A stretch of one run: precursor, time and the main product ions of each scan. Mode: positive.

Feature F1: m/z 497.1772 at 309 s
|m/z|RelativeIntensity|
|:---|:---|
|497.1714|100|
|338.0971|21|
|375.1404|16|
|149.0677|16|
|495.2971|15|
|307.1574|15|
|293.1592|15|
|366.2567|14|
|288.1789|13|
|338.1785|13|
|442.9247|13|
|261.1157|12|
|183.0719|11|
|295.1876|11|
|183.0944|11|
|389.0717|10|
|279.1793|10|
|326.2126|10|
|195.1296|10|
|349.1695|9|
|309.0656|9|
|167.0998|9|
|239.1194|9|
|143.1068|9|
|282.7662|9|
|157.0905|9|
|233.0711|9|
|376.1357|9|

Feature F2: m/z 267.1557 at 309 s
|m/z|RelativeIntensity|
|:---|:---|
|267.1520|100|
|227.1490|16|
|233.0577|14|
|247.0862|12|
|251.1990|12|
|249.1382|12|
|227.2056|11|
|251.1504|9|
|209.0830|9|
|215.0187|8|
|99.0586|3|

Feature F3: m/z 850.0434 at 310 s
|m/z|RelativeIntensity|
|:---|:---|
|808.0000|100|
|809.0167|14|
|563.9808|10|
|807.8766|10|
|543.9612|9|
|808.9595|8|
|675.9619|8|
|807.8292|8|
|125.0637|6|
|187.9482|6|
|847.4578|6|
|451.9516|6|
|226.9053|6|
|655.9933|6|
|847.4937|6|
|254.9646|6|
|131.0914|6|
|245.1457|6|
|538.1777|6|
|801.4446|5|
|256.9531|5|
|228.9129|5|
|277.9156|5|
|377.2047|5|
|337.1128|5|
|779.1231|5|
|373.2400|5|
|140.0760|4|

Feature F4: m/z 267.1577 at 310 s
|m/z|RelativeIntensity|
|:---|:---|
|251.0961|100|
|155.1058|79|
|265.1531|79|
|223.1993|69|
|225.0697|69|
|205.0958|68|
|207.1356|66|
|181.1172|65|
|259.0060|64|
|123.1180|63|
|214.9975|63|
|208.1757|59|
|127.0732|55|
|225.1082|50|
|249.1404|49|
|251.1876|46|
|140.1084|44|
|247.9971|44|
|125.0939|40|
|250.1548|36|
|165.1680|34|
|203.0206|34|
|250.1336|29|
|265.2747|28|

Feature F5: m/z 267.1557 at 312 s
|m/z|RelativeIntensity|
|:---|:---|
|267.1547|100|
|251.2020|36|
|145.0904|29|
|125.0861|29|
|223.2005|28|
|141.0980|25|
|229.0058|23|
|135.0574|22|
|229.1213|21|
|163.0654|20|
|222.1474|20|
|249.1166|17|
|221.0381|16|
|169.1227|15|
|115.0419|15|
|221.1069|14|
|129.0899|14|
|241.0233|14|
|149.1024|14|
|95.0805|11|
|249.0777|10|
|195.1372|9|
|197.9690|9|
|113.0589|8|
|251.1592|6|

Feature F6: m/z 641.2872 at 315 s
|m/z|RelativeIntensity|
|:---|:---|
|641.2815|100|
|227.1298|81|
|227.0639|46|
|453.1756|45|
|331.1510|25|
|142.1337|23|
|471.1738|22|
|214.1177|22|
|253.9498|21|
|307.1555|21|
|399.1907|20|
|263.0623|19|
|335.1407|19|
|275.0622|19|
|227.0309|19|
|638.2829|19|
|639.2507|18|
|224.1028|18|
|247.0677|18|
|196.1002|17|
|607.2961|17|
|621.3247|17|
|381.1368|17|
|265.2642|16|
|277.1261|16|
|285.0859|16|
|459.3208|16|
|302.1029|16|

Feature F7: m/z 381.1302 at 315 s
|m/z|RelativeIntensity|
|:---|:---|
|381.1358|100|
|379.2082|27|
|208.0900|14|
|321.2035|12|
|230.1311|12|
|115.0831|11|
|222.1410|11|
|322.2423|11|
|115.0369|11|
|379.2494|10|
|343.2076|10|
|195.0956|10|
|213.1052|9|
|219.0615|9|
|287.1476|9|
|379.1521|9|
|145.0414|9|
|111.0425|8|
|322.1981|8|
|362.2755|8|
|183.1007|8|
|260.0946|8|
|133.1010|7|
|270.0641|7|
|285.1781|7|
|333.1713|7|
|181.0779|7|
|269.0479|7|

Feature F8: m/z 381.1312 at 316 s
|m/z|RelativeIntensity|
|:---|:---|
|105.0613|100|
|233.1676|95|
|379.2686|92|
|289.1719|91|
|265.1447|87|
|322.1252|85|
|165.1305|82|
|107.0466|71|
|159.1042|68|
|329.1771|68|
|337.0732|67|
|187.1541|65|
|343.1678|65|
|166.1430|63|
|249.1015|61|
|259.0796|59|
|347.1757|59|
|192.1357|58|
|345.2409|56|
|362.2451|54|
|259.1045|52|
|362.2169|47|
|303.0773|46|
|379.1399|46|
|379.2331|44|
|163.0286|42|
|195.0121|41|
|295.0301|32|

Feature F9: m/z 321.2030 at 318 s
|m/z|RelativeIntensity|
|:---|:---|
|321.2040|100|
|255.2118|12|
|203.1098|12|
|91.0544|12|
|190.9410|12|
|247.1261|9|
|231.1052|9|
|303.1895|8|
|259.1681|8|
|244.0905|8|
|300.9581|8|
|319.2249|8|
|275.1770|6|
|285.1767|6|
|108.0830|6|
|185.0871|5|
|305.2505|5|
|247.2446|5|
|195.1219|4|
|279.0612|4|
|319.3183|4|
|301.1792|4|
|317.9178|4|
|261.1256|3|

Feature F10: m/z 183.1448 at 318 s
|m/z|RelativeIntensity|
|:---|:---|
|159.9696|100|
|183.1423|90|
|88.9285|57|
|141.9507|52|
|156.1403|48|
|109.0289|45|
|167.0739|42|
|148.9763|38|
|165.0827|35|
|98.9788|29|

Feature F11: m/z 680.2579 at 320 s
|m/z|RelativeIntensity|
|:---|:---|
|365.1374|100|
|337.1030|57|
|366.1390|28|
|367.2102|10|
|338.1018|9|
|367.1520|6|
|335.2242|4|
|365.2317|3|
|339.1017|3|
|365.2062|3|
|363.2528|2|
|385.1771|2|
|364.0950|2|
|368.1995|2|

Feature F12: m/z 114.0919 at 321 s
|m/z|RelativeIntensity|
|:---|:---|
|114.0926|100|
|114.1300|22|

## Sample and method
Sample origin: Homo sapiens
Mass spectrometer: maXis
Material: skin swab
Treatment: decomposition of donor body outdoors
Extract: 80% methanol
Method: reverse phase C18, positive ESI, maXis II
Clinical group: deceased
Study: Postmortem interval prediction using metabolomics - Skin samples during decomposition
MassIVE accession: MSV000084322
